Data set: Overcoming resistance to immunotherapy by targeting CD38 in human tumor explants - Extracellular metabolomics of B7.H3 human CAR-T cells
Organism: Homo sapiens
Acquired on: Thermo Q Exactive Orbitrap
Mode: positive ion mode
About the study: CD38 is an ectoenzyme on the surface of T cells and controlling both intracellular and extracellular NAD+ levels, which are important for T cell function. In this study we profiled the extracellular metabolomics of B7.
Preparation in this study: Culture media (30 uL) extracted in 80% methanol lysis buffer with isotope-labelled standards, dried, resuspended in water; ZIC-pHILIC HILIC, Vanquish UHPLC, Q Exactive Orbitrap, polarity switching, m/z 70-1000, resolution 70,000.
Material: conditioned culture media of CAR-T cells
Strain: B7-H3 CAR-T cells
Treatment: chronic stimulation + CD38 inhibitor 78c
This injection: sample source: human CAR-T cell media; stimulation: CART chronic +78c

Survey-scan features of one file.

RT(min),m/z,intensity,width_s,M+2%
13.54,148.116,2.0e7,19,-
13.54,84.081,1.1e7,17,-
13.54,129.102,8.7e6,17,-
13.54,358.201,4.6e6,17,6
13.56,212.095,2.1e7,26,5
13.56,137.104,5.9e6,12,-
13.58,155.127,1.2e7,17,-
13.64,131.090,6.8e6,5,-
13.87,175.110,7.4e6,23,-
13.95,175.125,8.3e6,16,-
13.97,116.071,1.2e7,10,-
13.98,197.101,6.5e6,35,-
14.02,175.119,1.6e9,25,-
14.02,349.230,3.6e7,21,-
14.02,130.098,1.7e7,27,-
14.02,158.093,1.6e7,24,-
14.04,176.116,2.2e7,27,-
14.04,219.109,7.8e6,17,-
14.04,127.098,7.7e6,11,-
14.04,523.343,5.4e6,17,-
14.06,116.071,1.3e7,8,-
14.06,175.127,1.1e7,24,-
14.06,175.129,6.1e6,28,-
14.08,185.127,1.4e7,24,-
14.08,70.065,3.9e6,24,-
14.14,116.071,1.0e7,15,-
14.22,371.212,5.9e6,28,-
14.22,386.207,4.3e6,32,-
14.51,189.135,3.0e7,19,-
15.11,118.086,5.3e6,194,-
15.37,156.077,3.7e6,86,-
16.14,147.077,3.9e6,5,-
16.14,130.050,3.9e6,6,-
16.30,132.102,7.3e6,176,-
16.42,175.119,2.7e7,56,-
17.43,165.087,3.1e7,22,1
17.62,128.958,6.3e6,33,-
17.62,128.948,4.4e6,9,-
17.66,822.794,7.1e6,25,-
17.66,130.958,4.4e6,18,-
17.72,380.874,8.8e7,29,2
17.72,486.839,3.5e7,26,3
17.72,552.811,3.1e7,25,-
17.72,508.847,1.6e7,26,-
17.72,614.811,1.1e7,26,-
17.72,636.793,1.1e7,25,-
17.72,698.793,9.2e6,25,6
17.72,420.867,6.7e6,26,-
17.72,720.775,5.3e6,25,-
17.72,128.949,5.2e6,17,-
17.72,242.284,3.8e6,26,-
17.74,402.882,2.9e7,29,-
17.74,654.829,1.2e7,25,5
17.74,632.847,9.1e6,26,-
17.74,275.913,5.5e6,29,-
17.74,884.794,4.9e6,24,-
17.75,318.900,3.0e7,30,-
17.75,252.928,1.2e7,33,-
17.75,296.918,1.0e7,31,-
17.75,716.830,9.0e6,25,-
17.75,548.866,7.8e6,26,4
17.75,800.812,6.6e6,25,-
17.75,341.885,4.6e6,30,-
17.75,212.936,4.0e6,31,-
17.75,398.885,3.7e6,30,-
17.77,486.865,1.6e7,27,-
17.77,464.883,1.1e7,29,4
17.77,676.811,1.1e7,26,5
17.77,380.900,6.9e6,29,-
17.77,906.776,5.4e6,25,-
17.77,760.793,4.9e6,23,-
17.81,340.882,1.3e8,29,-
17.81,168.946,7.7e7,34,-
17.81,446.846,6.3e7,26,-
17.81,424.864,2.8e7,29,-
17.81,570.847,1.5e7,27,-
17.81,530.829,1.4e7,26,-
17.81,592.829,1.3e7,26,4
17.81,358.892,1.3e7,29,-
17.81,592.803,1.0e7,26,-
17.81,658.775,9.5e6,25,-
17.81,738.812,8.1e6,25,-
17.81,526.884,7.1e6,29,-
17.81,782.775,6.1e6,25,-
17.81,764.738,4.7e6,24,-
17.81,354.895,3.9e6,29,-
17.83,128.954,8.0e8,33,1
17.83,234.918,2.5e8,31,-
17.83,274.910,2.3e8,30,-
17.83,208.939,1.9e7,31,-
17.83,314.903,1.2e7,29,-
17.83,804.758,5.4e6,24,-
17.89,128.949,5.2e6,15,-
18.04,462.820,6.3e6,10,7
18.06,396.848,9.8e6,11,7
18.08,250.892,3.6e7,12,7
18.08,290.884,2.9e7,11,7
18.08,356.856,1.5e7,11,6
18.08,334.874,4.3e6,11,8
18.10,184.920,1.5e7,14,7
18.12,144.928,1.2e8,14,7
18.12,412.822,4.4e6,12,-
18.14,372.830,6.6e6,10,13
18.16,306.858,1.2e7,12,14
18.16,78.956,8.4e6,19,-
18.17,266.866,1.7e7,14,15
18.17,94.930,5.9e6,7,-
18.19,200.894,7.1e6,15,-
18.21,160.901,5.5e7,15,15
18.21,282.839,7.9e6,14,22
18.21,322.832,5.5e6,12,21
18.25,176.875,1.2e7,15,-
18.25,94.930,6.9e6,12,-
18.67,175.119,5.5e6,24,-
18.69,118.086,4.6e6,50,-
19.31,343.144,2.4e7,24,-
19.31,175.119,7.9e6,53,-
19.35,212.095,1.7e7,61,-
19.53,118.086,4.9e6,31,-
19.61,175.119,7.9e6,13,-
19.83,175.119,7.3e6,10,-
19.95,221.125,1.1e7,35,1
19.95,132.102,6.1e6,36,-
19.95,118.086,6.0e6,16,-
19.95,291.640,4.7e6,36,-
19.95,186.222,4.7e6,124,-
